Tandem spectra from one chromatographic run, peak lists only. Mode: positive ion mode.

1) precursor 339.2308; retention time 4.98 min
(107.0488 46),
(131.0780 40),
(153.0693 35),
(181.0986 37),
(202.0456 51),
(237.1128 37),
(246.1554 39),
(247.0993 45),
(268.1497 41),
(276.1939 39),
(277.1784 61),
(278.8264 38),
(279.2020 39),
(281.1842 37),
(287.1460 37),
(293.1668 37),
(297.1846 35),
(307.9472 36),
(319.2248 89),
(323.2139 100),
(324.2071 37),
(337.1744 39)

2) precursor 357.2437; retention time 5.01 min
(117.0683 4),
(139.0336 3),
(145.0989 2),
(159.0716 3),
(178.0625 3),
(185.1266 4),
(193.0821 3),
(229.1200 13),
(230.1258 6),
(269.1465 5),
(270.1576 16),
(281.1461 3),
(283.1639 4),
(299.1591 6),
(310.1464 3),
(311.1615 100),
(312.1630 23),
(313.1791 4),
(339.1901 15),
(340.1961 6),
(355.1531 5),
(355.2850 3)

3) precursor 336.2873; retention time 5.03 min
(97.0631 20),
(100.9323 21),
(111.0411 20),
(117.0620 19),
(124.9936 23),
(139.1229 19),
(143.0899 20),
(165.1123 100),
(166.1180 21),
(172.1172 19),
(194.1164 34),
(195.1185 21),
(201.0906 21),
(207.1212 19),
(214.9183 22),
(217.1444 20),
(289.2240 23),
(292.1966 22),
(301.2574 19),
(307.1237 20),
(317.2089 22),
(320.2214 19)

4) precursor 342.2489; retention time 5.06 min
(91.0571 32),
(95.0483 33),
(104.0758 32),
(129.0660 46),
(131.0815 37),
(133.0658 26),
(135.1170 27),
(147.0814 30),
(157.1044 28),
(183.0781 31),
(184.0273 32),
(199.1442 30),
(235.1467 55),
(239.0971 28),
(248.1395 31),
(301.2137 28),
(321.8942 29),
(323.1980 48),
(323.2401 30),
(324.2007 53),
(332.7283 27),
(340.1931 100)

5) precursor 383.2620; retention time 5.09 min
(114.8908 76),
(119.0146 81),
(121.1059 70),
(137.0904 69),
(143.0852 79),
(158.0184 67),
(174.1310 74),
(181.0129 71),
(213.1102 77),
(222.0757 67),
(230.1317 66),
(270.2299 70),
(315.1134 69),
(323.1878 67),
(328.1947 66),
(332.6808 83),
(335.2158 73),
(340.2743 70),
(353.1853 73),
(361.2084 69),
(363.2487 100),
(381.2089 93)

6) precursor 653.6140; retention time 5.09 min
(147.1175 4),
(217.9781 3),
(239.2261 4),
(245.1605 3),
(267.1242 3),
(297.1435 3),
(304.2737 3),
(333.1976 3),
(336.2474 30),
(337.2526 4),
(338.2652 100),
(339.1834 4),
(339.2680 22),
(341.2049 8),
(342.2101 4),
(385.2401 3),
(426.3123 3),
(447.1948 3),
(447.7463 3),
(505.2271 3),
(564.1909 3),
(577.9357 3)

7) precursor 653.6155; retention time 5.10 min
(144.0891 4),
(158.9629 5),
(164.1205 5),
(166.1204 4),
(209.0878 4),
(294.0261 4),
(318.1730 4),
(318.2552 4),
(336.2479 27),
(337.2585 8),
(338.2631 100),
(339.1916 5),
(339.2309 4),
(339.2678 31),
(342.2123 7),
(397.0003 4),
(399.1088 4),
(526.2792 4),
(574.1091 4),
(613.3313 4),
(633.3407 4),
(651.3615 7)

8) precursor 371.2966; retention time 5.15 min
(137.0646 6),
(152.8818 6),
(177.0185 5),
(181.1198 6),
(187.1040 6),
(196.8541 6),
(206.1226 6),
(207.0609 5),
(207.1659 6),
(239.2012 7),
(261.0629 6),
(271.0776 6),
(275.0944 9),
(289.2236 6),
(293.1113 12),
(294.1045 6),
(317.2186 6),
(333.1598 6),
(355.1475 6),
(356.1609 9),
(369.2374 100),
(369.2947 10)

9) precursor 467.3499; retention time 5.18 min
(121.0609 13),
(148.1282 14),
(151.0883 14),
(171.0847 14),
(187.1465 15),
(230.8628 14),
(235.1273 54),
(279.1540 100),
(280.1604 68),
(281.1701 33),
(283.1734 19),
(319.0577 13),
(324.1864 22),
(325.1898 13),
(325.2446 13),
(326.1972 15),
(346.1143 13),
(355.1576 15),
(391.1886 15),
(447.2661 13),
(449.2610 14),
(465.2798 20)

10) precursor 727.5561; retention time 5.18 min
(361.2325 11),
(362.2391 3),
(363.2128 44),
(364.2158 17),
(385.2350 4),
(386.2284 2),
(387.2490 100),
(388.2517 18),
(389.2546 6)

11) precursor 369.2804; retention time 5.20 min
(114.0008 63),
(121.1058 61),
(143.0089 54),
(163.1149 56),
(169.0214 60),
(175.1171 61),
(177.1245 57),
(179.1387 53),
(189.0748 63),
(229.1470 80),
(231.1531 57),
(245.0980 55),
(246.1210 66),
(253.1173 53),
(257.1799 89),
(277.2099 89),
(279.2311 100),
(333.1272 54),
(348.1908 63),
(349.1616 87),
(367.2238 99),
(367.3008 68)

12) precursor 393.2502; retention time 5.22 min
(119.0817 27),
(121.1100 25),
(134.1144 23),
(142.0725 23),
(169.0971 28),
(183.1187 25),
(187.1525 24),
(188.1201 23),
(209.1013 29),
(223.0819 25),
(245.2161 25),
(255.1507 33),
(264.0295 29),
(282.2695 24),
(301.2085 24),
(354.0716 29),
(355.1526 38),
(373.2748 25),
(375.2473 32),
(377.2729 33),
(390.2676 100),
(391.2882 24)

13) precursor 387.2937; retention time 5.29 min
(111.1291 7),
(130.0888 7),
(139.0337 6),
(183.0348 7),
(201.0172 7),
(231.1057 6),
(292.1693 7),
(299.0815 7),
(303.0009 7),
(310.1725 7),
(321.9831 7),
(325.0868 6),
(328.1730 7),
(334.1161 7),
(335.2157 10),
(349.2107 17),
(364.2331 7),
(366.6833 7),
(376.7441 7),
(384.2204 8),
(385.2318 100),
(385.2800 7)

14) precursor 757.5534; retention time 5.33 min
(112.9894 3),
(202.0994 3),
(225.1500 3),
(271.1893 4),
(305.1769 3),
(369.2358 4),
(371.1482 3),
(371.1750 3),
(375.2506 3),
(387.2479 16),
(388.2515 14),
(389.2643 100),
(390.2670 49),
(391.2191 3),
(391.2704 5),
(393.2114 8),
(393.3093 4),
(394.2076 5),
(411.2697 3),
(453.2165 3),
(461.2683 3),
(527.4078 3)

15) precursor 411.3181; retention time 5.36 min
(156.0380 27),
(157.0446 11),
(169.0446 11),
(211.0912 6),
(213.1600 4),
(239.1212 10),
(240.1301 21),
(241.1369 5),
(255.1236 11),
(269.1343 11),
(270.1365 10),
(272.1223 7),
(281.1343 100),
(282.1415 5),
(295.1575 7),
(307.2567 4),
(309.1643 5),
(373.1697 8),
(393.2585 10),
(394.2655 7),
(408.2773 5),
(409.2876 5)

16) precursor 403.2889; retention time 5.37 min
(93.0737 26),
(145.0922 21),
(149.0577 23),
(155.1422 21),
(179.9758 21),
(195.0327 22),
(229.1488 22),
(233.0488 22),
(237.1011 21),
(243.1736 25),
(262.1659 20),
(271.0915 24),
(280.1312 22),
(299.1407 20),
(301.1854 20),
(307.1207 20),
(326.2799 28),
(348.1471 19),
(361.2317 23),
(387.2456 83),
(400.2199 20),
(401.2294 100)

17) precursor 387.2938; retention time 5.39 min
(96.0873 10),
(123.0809 9),
(129.0673 9),
(145.1042 8),
(159.0662 8),
(179.1118 9),
(194.0999 8),
(233.1552 8),
(235.0950 8),
(264.0467 11),
(268.0624 8),
(280.9413 10),
(288.1309 9),
(291.0077 10),
(299.1924 8),
(317.1913 8),
(339.1982 9),
(345.1790 9),
(349.1767 12),
(367.2217 10),
(373.1679 8),
(385.2354 100)

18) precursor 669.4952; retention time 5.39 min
(187.1427 52),
(191.0656 61),
(201.0713 43),
(235.1499 42),
(247.1281 49),
(257.1201 43),
(269.1486 58),
(323.1026 47),
(331.1622 63),
(333.2030 100),
(335.2274 53),
(339.1872 61),
(345.2456 45),
(350.1442 42),
(355.1599 65),
(357.1656 45),
(357.2007 88),
(376.1503 51),
(398.2277 44),
(466.0005 47),
(653.2943 44),
(667.3696 60)

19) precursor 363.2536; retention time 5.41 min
(135.1178 11),
(158.1086 10),
(169.0967 10),
(171.0511 9),
(179.1489 9),
(181.0800 9),
(189.0942 9),
(194.1247 8),
(214.9155 9),
(215.1753 8),
(241.1170 9),
(243.1175 9),
(283.1884 9),
(286.3072 13),
(293.0684 9),
(299.1953 14),
(307.0890 8),
(317.2166 11),
(331.6908 9),
(354.1662 12),
(356.1679 10),
(361.2347 100)

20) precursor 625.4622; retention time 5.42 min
(121.0687 66),
(131.0896 52),
(187.1071 52),
(195.0658 57),
(212.1903 66),
(222.0966 55),
(227.0535 59),
(257.0400 60),
(261.1212 56),
(285.1163 56),
(293.2072 86),
(299.1713 58),
(307.1169 55),
(357.2021 100),
(358.2052 83),
(359.1313 57),
(483.7507 56),
(489.2247 64),
(521.3378 56),
(567.2446 56),
(587.3133 66),
(623.3082 78)

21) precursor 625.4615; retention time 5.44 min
(132.0920 59),
(141.1233 50),
(161.0351 59),
(167.9909 53),
(171.1163 50),
(199.0998 52),
(223.1064 60),
(249.0528 53),
(249.1721 56),
(283.1238 52),
(293.2015 80),
(310.0645 52),
(317.1167 58),
(357.2018 52),
(359.1542 51),
(362.2310 50),
(419.1578 56),
(457.9071 53),
(575.1218 53),
(579.8136 52),
(605.3934 58),
(623.3584 100)

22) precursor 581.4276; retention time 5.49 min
(145.1016 35),
(163.1126 38),
(173.1005 36),
(197.0388 30),
(212.1439 35),
(213.0900 32),
(227.0655 38),
(242.9903 36),
(261.0537 31),
(287.1463 30),
(317.1979 40),
(342.2157 32),
(345.1423 38),
(354.1512 34),
(379.0236 32),
(381.8454 32),
(387.2485 34),
(408.2182 39),
(421.2608 38),
(455.2912 31),
(523.6533 30),
(579.3271 100)

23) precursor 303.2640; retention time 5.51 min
(91.0532 25),
(105.0692 27),
(117.0686 42),
(119.0814 37),
(123.1169 29),
(131.0846 51),
(143.0885 26),
(145.0986 35),
(157.1012 30),
(159.1146 35),
(161.0973 24),
(183.1117 24),
(188.1511 27),
(229.1559 27),
(237.1903 45),
(239.1776 33),
(243.2059 24),
(257.1836 25),
(267.2054 42),
(285.2177 65),
(286.2278 30),
(301.2155 100)

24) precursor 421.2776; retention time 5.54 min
(45.0622 21),
(121.0966 20),
(157.0990 24),
(161.0980 33),
(207.0295 24),
(210.1281 20),
(229.1574 24),
(235.1464 21),
(283.2606 22),
(311.1477 24),
(323.1412 21),
(325.2124 31),
(327.1894 23),
(331.7847 22),
(341.2076 29),
(363.2462 25),
(365.1414 22),
(373.1646 34),
(379.1740 21),
(383.0088 21),
(385.2271 100),
(419.2345 41)

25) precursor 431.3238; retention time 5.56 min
(73.0438 59),
(142.0872 52),
(154.9959 53),
(173.0090 54),
(173.0980 50),
(195.0354 62),
(195.9815 57),
(199.1510 58),
(206.1488 62),
(213.1657 54),
(243.1642 50),
(269.1418 71),
(291.0923 54),
(299.1956 50),
(313.2582 71),
(319.1542 53),
(373.1396 51),
(386.1903 54),
(394.2854 74),
(401.2277 62),
(415.2331 61),
(429.2599 100)

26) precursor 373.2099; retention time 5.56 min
(66.9801 10),
(109.0972 10),
(142.0730 11),
(144.0918 12),
(151.0058 9),
(154.9984 15),
(173.0078 9),
(175.1517 11),
(201.1586 11),
(250.0588 9),
(255.0339 13),
(284.1829 12),
(293.1707 13),
(293.2069 10),
(295.1813 9),
(334.1567 10),
(351.1833 14),
(355.1593 18),
(356.1618 15),
(357.2344 10),
(371.1616 58),
(371.2564 100)

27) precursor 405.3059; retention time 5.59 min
(122.0672 5),
(132.0507 5),
(135.0846 6),
(145.1024 4),
(190.0973 4),
(199.1538 4),
(201.0344 5),
(214.0062 7),
(214.0761 6),
(223.0528 4),
(270.1091 5),
(300.2050 5),
(319.1826 5),
(339.1920 5),
(340.1829 4),
(365.1356 9),
(374.1777 6),
(387.1731 6),
(387.2498 100),
(388.2511 31),
(389.2612 10),
(403.2437 38)

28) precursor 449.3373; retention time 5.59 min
(98.0362 50),
(105.0649 48),
(155.0009 52),
(164.1565 50),
(167.1124 70),
(189.0450 46),
(214.1285 81),
(228.1015 53),
(229.1457 53),
(248.1050 50),
(263.0868 70),
(327.1863 47),
(351.1986 50),
(355.1637 60),
(365.1512 75),
(366.1505 54),
(377.1963 46),
(387.2470 46),
(401.1737 54),
(402.3167 53),
(404.2391 50),
(447.2639 100)

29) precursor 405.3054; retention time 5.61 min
(147.0378 5),
(182.9890 5),
(183.0428 5),
(193.0721 5),
(197.8384 5),
(219.1167 6),
(268.8835 5),
(274.1515 5),
(276.1575 5),
(306.2039 7),
(339.1944 8),
(355.1477 8),
(358.1923 6),
(363.1323 5),
(371.8732 6),
(387.1736 5),
(387.2491 100),
(388.2509 30),
(389.2529 9),
(391.1414 5),
(398.6995 5),
(403.2454 76)

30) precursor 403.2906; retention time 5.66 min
(123.1072 20),
(124.9847 20),
(177.0903 19),
(183.0861 30),
(195.0936 21),
(195.2131 20),
(205.1468 20),
(241.0922 23),
(315.1588 20),
(317.2004 22),
(332.3761 22),
(339.1886 31),
(351.1896 35),
(359.2896 20),
(367.1716 27),
(371.1178 23),
(379.1937 19),
(387.2472 100),
(400.1477 20),
(401.1655 20),
(401.2253 30),
(401.2744 36)

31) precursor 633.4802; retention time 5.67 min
(92.8779 7),
(131.0896 7),
(193.2051 7),
(195.1130 6),
(238.7893 6),
(283.1369 6),
(317.2073 18),
(319.2144 6),
(336.2466 9),
(338.1923 7),
(339.1884 100),
(340.1940 20),
(341.2046 15),
(342.2109 6),
(343.2249 7),
(370.2556 10),
(531.3050 6),
(595.3130 7),
(605.3731 6),
(613.3943 11),
(631.3324 9),
(631.3813 7)

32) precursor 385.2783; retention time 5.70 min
(123.1159 42),
(133.0679 43),
(133.0991 64),
(187.7935 41),
(219.0981 73),
(231.1713 40),
(249.1936 41),
(265.1694 64),
(294.1710 43),
(294.2239 72),
(296.1698 45),
(304.1381 41),
(309.2013 56),
(321.2002 96),
(341.2035 42),
(347.1743 42),
(365.2062 49),
(367.2438 100),
(368.2442 85),
(369.2510 58),
(382.6737 43),
(383.2163 75)

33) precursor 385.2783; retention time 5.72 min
(93.0678 39),
(147.1174 37),
(149.0550 38),
(159.1152 40),
(219.0959 100),
(220.1045 50),
(229.1152 35),
(277.2235 43),
(279.0491 36),
(279.1788 37),
(281.1868 36),
(289.0682 36),
(296.1733 36),
(306.1477 40),
(307.1676 37),
(321.1992 54),
(322.2116 51),
(323.2521 47),
(359.2403 39),
(367.2460 99),
(376.2382 35),
(383.2176 55)

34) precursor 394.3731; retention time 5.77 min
(157.0968 2),
(165.1270 2),
(192.0920 2),
(214.1402 2),
(249.1469 2),
(264.1403 2),
(304.0416 2),
(317.1470 2),
(317.2080 100),
(318.2112 17),
(319.2145 2),
(325.1591 3),
(352.7547 5),
(370.1947 3),
(391.3152 2),
(392.2295 2),
(392.3129 12)

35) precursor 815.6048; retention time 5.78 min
(64.0054 16),
(137.0603 17),
(184.2218 16),
(215.1472 23),
(286.9172 17),
(355.1596 15),
(389.1725 19),
(394.3219 100),
(395.3328 27),
(419.2726 26),
(431.2666 15),
(433.3059 19),
(455.3070 22),
(472.3156 15),
(488.2482 16),
(501.2497 24),
(527.2715 16),
(615.3057 19),
(621.8545 17),
(811.4130 23),
(812.3997 19),
(813.4452 39)

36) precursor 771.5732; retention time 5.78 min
(159.1163 7),
(227.1017 11),
(248.0424 8),
(259.1312 8),
(299.8156 8),
(320.8810 8),
(371.2638 12),
(386.2338 16),
(394.3279 100),
(395.3288 51),
(398.1996 9),
(403.2410 55),
(404.2448 26),
(405.2564 11),
(421.2292 8),
(488.3274 9),
(649.8162 8),
(686.7695 8),
(745.3021 9),
(753.4350 9),
(767.5654 9),
(769.4788 11)

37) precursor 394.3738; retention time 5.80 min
(163.1667 5),
(214.0376 6),
(317.2075 100),
(318.2084 19),
(319.2207 10),
(392.3145 21)

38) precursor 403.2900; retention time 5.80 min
(130.0794 7),
(164.0821 6),
(185.1218 7),
(213.0430 6),
(219.0986 6),
(223.0551 8),
(232.0099 6),
(263.0989 6),
(282.0956 6),
(313.2114 7),
(316.1534 6),
(322.1861 6),
(333.1486 6),
(342.2295 6),
(360.0474 6),
(371.6577 6),
(387.2495 100),
(388.2527 21),
(389.1595 6),
(393.2573 7),
(401.2254 18),
(401.2730 13)

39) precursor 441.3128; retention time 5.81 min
(166.0869 47),
(173.0765 51),
(177.1181 82),
(207.0865 59),
(215.1776 53),
(231.1105 52),
(234.0820 47),
(249.1084 49),
(250.0674 51),
(262.0959 47),
(301.3363 47),
(359.0812 52),
(368.7436 48),
(371.1503 81),
(373.1748 52),
(400.7840 48),
(425.2683 51),
(434.1828 54),
(434.2959 55),
(438.2590 100),
(438.7493 46),
(439.3024 58)

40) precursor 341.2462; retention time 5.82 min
(123.0496 13),
(139.0382 12),
(151.1200 12),
(214.9151 12),
(217.0473 12),
(224.0729 15),
(228.0678 13),
(253.0822 16),
(263.2024 13),
(264.1286 14),
(272.9354 14),
(277.1782 14),
(292.8940 14),
(298.1801 12),
(299.0330 14),
(299.1603 13),
(301.0912 13),
(317.0945 13),
(325.2087 22),
(326.2115 17),
(338.3637 14),
(339.1902 100)

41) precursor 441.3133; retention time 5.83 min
(103.1133 27),
(133.0847 26),
(219.1194 28),
(228.7717 29),
(259.1033 27),
(271.1526 25),
(274.1302 25),
(281.1506 27),
(283.2234 26),
(289.1964 24),
(341.2108 100),
(357.2020 24),
(363.1906 25),
(367.7011 24),
(371.1639 34),
(375.1422 27),
(383.7058 27),
(405.2231 26),
(431.2364 28),
(438.2573 52),
(438.7704 26),
(439.1800 26)

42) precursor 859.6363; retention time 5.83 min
(86.9730 48),
(119.0817 61),
(213.1215 51),
(265.1368 51),
(267.1693 53),
(301.0601 50),
(338.8581 48),
(370.1477 53),
(385.2317 71),
(394.3306 100),
(403.2248 52),
(455.3029 50),
(468.2270 58),
(494.2972 55),
(498.2185 48),
(501.3196 48),
(512.2562 51),
(559.3361 50),
(583.2531 49),
(606.3174 50),
(640.2962 55),
(808.3465 51)

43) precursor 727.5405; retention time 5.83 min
(145.0989 47),
(149.0913 60),
(177.0555 57),
(199.1561 53),
(218.1306 47),
(268.1559 48),
(306.1613 48),
(331.1501 48),
(347.1960 49),
(358.1693 49),
(363.2303 64),
(371.2474 75),
(375.2116 56),
(385.2296 83),
(394.3237 100),
(433.2914 81),
(514.2401 48),
(591.2399 49),
(651.4286 47),
(701.7443 53),
(714.6612 54),
(724.3997 56)

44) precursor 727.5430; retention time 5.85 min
(121.0971 40),
(155.0701 38),
(159.1170 42),
(240.1814 40),
(249.0670 40),
(273.1331 46),
(286.0949 44),
(357.1574 40),
(357.2139 39),
(361.2312 50),
(362.2494 42),
(364.1788 40),
(375.1849 66),
(385.1503 50),
(407.2309 54),
(407.2856 44),
(422.1435 40),
(424.2315 45),
(431.2495 44),
(433.2845 100),
(574.1430 43),
(723.4960 63)

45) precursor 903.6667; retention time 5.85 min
(101.9487 51),
(155.0652 53),
(173.1319 100),
(182.1205 54),
(207.1356 54),
(221.1336 52),
(230.0834 50),
(233.1912 51),
(335.1976 49),
(339.6725 50),
(348.2988 54),
(352.1874 55),
(371.1665 68),
(394.3282 67),
(422.2661 60),
(433.2842 60),
(483.2384 56),
(493.2814 93),
(516.2377 52),
(532.4294 53),
(573.3564 55),
(700.3600 60)

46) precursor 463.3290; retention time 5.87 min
(109.0659 21),
(121.0665 21),
(145.0967 20),
(163.0185 25),
(163.1125 23),
(186.9382 21),
(201.0878 20),
(205.0157 21),
(210.1426 22),
(213.0463 21),
(226.0349 20),
(239.1061 20),
(291.1551 20),
(416.2269 22),
(427.2863 25),
(452.2910 42),
(456.2810 22),
(460.2619 48),
(460.7668 48),
(461.2014 24),
(461.2863 100),
(461.7877 22)

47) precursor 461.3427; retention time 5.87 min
(45.0221 54),
(121.0774 55),
(133.0772 56),
(135.0498 79),
(141.0664 54),
(149.0599 57),
(165.0910 68),
(171.1213 70),
(173.1240 55),
(181.1094 53),
(184.1081 54),
(189.0909 55),
(194.0691 56),
(208.0934 57),
(209.1139 54),
(217.1562 64),
(227.1044 79),
(401.1754 73),
(409.2747 100),
(419.1659 70),
(441.2095 54),
(442.8201 61)

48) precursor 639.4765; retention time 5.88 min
(99.0497 32),
(173.0952 27),
(199.0946 47),
(230.1043 31),
(291.0954 27),
(302.1010 28),
(324.2371 27),
(341.2057 35),
(343.2204 43),
(360.8719 26),
(376.2075 27),
(394.3245 27),
(401.6898 35),
(422.4625 30),
(455.0277 32),
(463.2155 30),
(505.2764 28),
(512.3021 28),
(539.8765 31),
(547.9808 27),
(595.3906 28),
(637.3951 100)

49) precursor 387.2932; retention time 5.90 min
(125.0604 15),
(159.0760 15),
(161.0889 14),
(183.0322 13),
(197.0583 14),
(238.1285 19),
(240.7338 13),
(241.0458 13),
(242.1719 13),
(243.0949 14),
(252.8896 13),
(255.1767 12),
(265.9286 15),
(268.2575 14),
(289.1496 23),
(297.0853 15),
(301.2092 12),
(312.1621 13),
(334.1455 14),
(349.1793 25),
(376.1034 13),
(385.2368 100)

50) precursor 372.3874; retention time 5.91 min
(97.1004 35),
(122.1045 38),
(155.0776 31),
(157.1365 33),
(177.1724 32),
(205.0756 31),
(232.1227 36),
(232.1803 33),
(302.2878 38),
(315.2407 36),
(317.0596 40),
(319.3005 67),
(320.3042 57),
(336.3236 58),
(337.3104 87),
(342.7091 34),
(354.3336 100),
(354.8893 36),
(355.3227 42),
(356.3119 34),
(362.8861 33),
(370.2437 61)

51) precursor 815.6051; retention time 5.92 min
(178.1140 69),
(331.1721 55),
(338.6605 45),
(341.2034 50),
(348.2846 64),
(371.1592 72),
(387.2424 73),
(394.3230 97),
(398.2623 45),
(401.2328 60),
(419.2183 56),
(446.2227 45),
(447.2702 70),
(483.2685 53),
(521.2621 47),
(548.1200 52),
(555.2535 50),
(811.4350 64),
(811.5801 47),
(812.5500 76),
(813.4534 100),
(813.5189 54)

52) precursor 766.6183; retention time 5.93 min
(97.0238 89),
(151.0712 81),
(226.9452 75),
(247.2092 77),
(267.1309 75),
(283.1097 77),
(284.1152 88),
(286.9806 78),
(300.1493 80),
(313.0356 86),
(369.2343 100),
(385.2748 72),
(403.2392 95),
(404.2503 94),
(416.1614 70),
(416.7422 92),
(428.1960 83),
(471.2468 73),
(476.5194 84),
(512.1619 73),
(525.7040 86),
(567.1725 89)

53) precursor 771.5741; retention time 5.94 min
(123.0872 40),
(147.1150 40),
(341.2039 42),
(342.2004 40),
(357.1721 38),
(371.1510 69),
(388.2561 40),
(399.2137 38),
(403.2444 40),
(404.2421 49),
(405.2113 56),
(407.2410 61),
(409.2730 39),
(419.2365 100),
(433.2906 45),
(685.3837 40),
(767.5333 76),
(768.4104 40),
(768.5469 43),
(769.3842 60),
(769.4318 44),
(769.4933 69)

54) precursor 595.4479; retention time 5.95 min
(124.9890 82),
(129.0526 74),
(133.0633 77),
(181.0904 71),
(186.0818 71),
(187.0768 71),
(200.1010 75),
(202.0399 75),
(230.1043 75),
(242.1004 82),
(277.1140 71),
(283.2671 80),
(363.2498 80),
(375.1855 78),
(388.1633 82),
(400.3542 97),
(484.0477 82),
(489.2416 89),
(509.2752 74),
(577.4138 80),
(593.2955 100),
(593.3599 82)

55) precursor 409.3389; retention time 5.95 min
(131.0894 33),
(136.0832 29),
(137.0810 45),
(149.1351 29),
(181.1199 29),
(203.1418 33),
(209.1152 54),
(227.1492 32),
(279.1055 31),
(320.1606 34),
(321.2389 44),
(363.2508 50),
(364.2728 31),
(365.1539 46),
(367.2871 38),
(369.0269 31),
(371.1600 100),
(379.8756 35),
(396.2551 54),
(407.2339 66),
(407.2627 35),
(407.2753 73)

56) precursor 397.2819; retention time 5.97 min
(95.0849 32),
(140.0516 29),
(199.1084 33),
(207.1611 30),
(237.1630 41),
(251.1735 37),
(265.1742 38),
(272.1290 30),
(278.1652 30),
(283.1900 46),
(295.2027 30),
(296.2108 42),
(317.2109 100),
(325.1870 31),
(357.1779 32),
(381.2589 30),
(394.2280 92),
(394.3266 66),
(394.7321 99),
(395.2293 53),
(395.2760 30),
(395.3347 41)

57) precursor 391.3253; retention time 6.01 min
(149.1317 86),
(167.0428 91),
(168.0345 86),
(172.0415 100),
(173.0219 91),
(173.1345 96),
(174.0680 82),
(187.0824 96),
(191.0725 96),
(233.0601 96),
(241.0179 86),
(247.2497 84),
(277.0911 88),
(284.1323 89),
(291.2210 86),
(295.2049 84),
(331.1253 91),
(342.9007 84),
(345.1488 82),
(372.2227 91),
(383.2076 89),
(389.2782 88)

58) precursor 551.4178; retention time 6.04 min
(127.0334 69),
(155.0637 56),
(170.0893 42),
(171.0604 74),
(181.0987 44),
(182.8976 46),
(185.0762 42),
(200.1069 48),
(218.0781 42),
(225.1203 44),
(237.1314 71),
(245.0328 47),
(259.1125 43),
(301.0123 44),
(304.1107 44),
(371.2071 57),
(378.1789 46),
(425.2068 45),
(443.1721 45),
(455.2507 57),
(549.3497 100),
(549.5432 42)

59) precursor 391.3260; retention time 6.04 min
(95.0909 52),
(115.0509 54),
(135.0822 56),
(137.1254 56),
(161.0981 78),
(183.0780 64),
(189.0449 64),
(199.1059 64),
(217.1503 54),
(235.1496 61),
(239.1431 52),
(248.1142 68),
(273.0543 53),
(283.2072 55),
(285.1296 61),
(321.1267 61),
(347.2708 100),
(350.2144 66),
(353.1758 59),
(373.2487 81),
(375.6866 58),
(388.3049 55)

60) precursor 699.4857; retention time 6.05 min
(140.0612 74),
(150.0627 75),
(164.0060 72),
(175.1068 74),
(187.0825 93),
(215.1810 79),
(245.1107 75),
(261.1340 75),
(273.1398 72),
(273.1825 79),
(298.1703 84),
(351.7581 75),
(372.1806 72),
(385.2324 85),
(385.2949 72),
(386.2422 84),
(403.2431 75),
(422.2212 82),
(436.2734 80),
(509.1537 75),
(695.9738 74),
(697.3925 100)

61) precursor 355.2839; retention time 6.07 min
(108.1119 48),
(126.0237 49),
(131.0832 58),
(187.1478 55),
(193.1054 58),
(220.9235 49),
(224.9530 53),
(231.1005 100),
(243.0740 59),
(279.0825 60),
(291.1328 51),
(291.2992 67),
(295.3007 66),
(299.1781 71),
(303.2243 70),
(311.1128 58),
(313.0923 49),
(313.1487 51),
(331.1688 61),
(335.6642 49),
(353.0694 61),
(353.1962 53)

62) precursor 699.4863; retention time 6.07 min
(112.9408 48),
(131.0690 61),
(157.1016 56),
(158.9931 52),
(186.1309 47),
(197.0387 53),
(234.0795 48),
(252.1021 47),
(252.1684 46),
(297.1711 52),
(301.2333 52),
(333.1421 48),
(345.3115 68),
(365.2778 46),
(399.1887 46),
(429.1443 47),
(454.0052 52),
(489.2817 59),
(564.3375 47),
(655.3730 71),
(683.4503 51),
(697.4186 100)

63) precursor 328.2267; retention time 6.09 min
(145.0200 60),
(163.1419 66),
(181.1307 78),
(187.1150 77),
(188.1019 81),
(201.1611 66),
(217.1590 63),
(225.0753 71),
(225.1201 73),
(231.9012 63),
(233.0665 90),
(239.1798 92),
(264.0752 100),
(266.8867 62),
(268.2606 60),
(285.2750 73),
(286.3136 74),
(289.1359 75),
(296.1459 70),
(299.9116 73),
(318.1732 62),
(321.3727 100)

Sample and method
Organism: Cyanobacteria
Mass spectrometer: maXis
Preparation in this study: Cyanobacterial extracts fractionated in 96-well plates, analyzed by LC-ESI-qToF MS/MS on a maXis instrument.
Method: LC-ESI-qToF MS/MS, maXis
Study: Cyanobacteria
MassIVE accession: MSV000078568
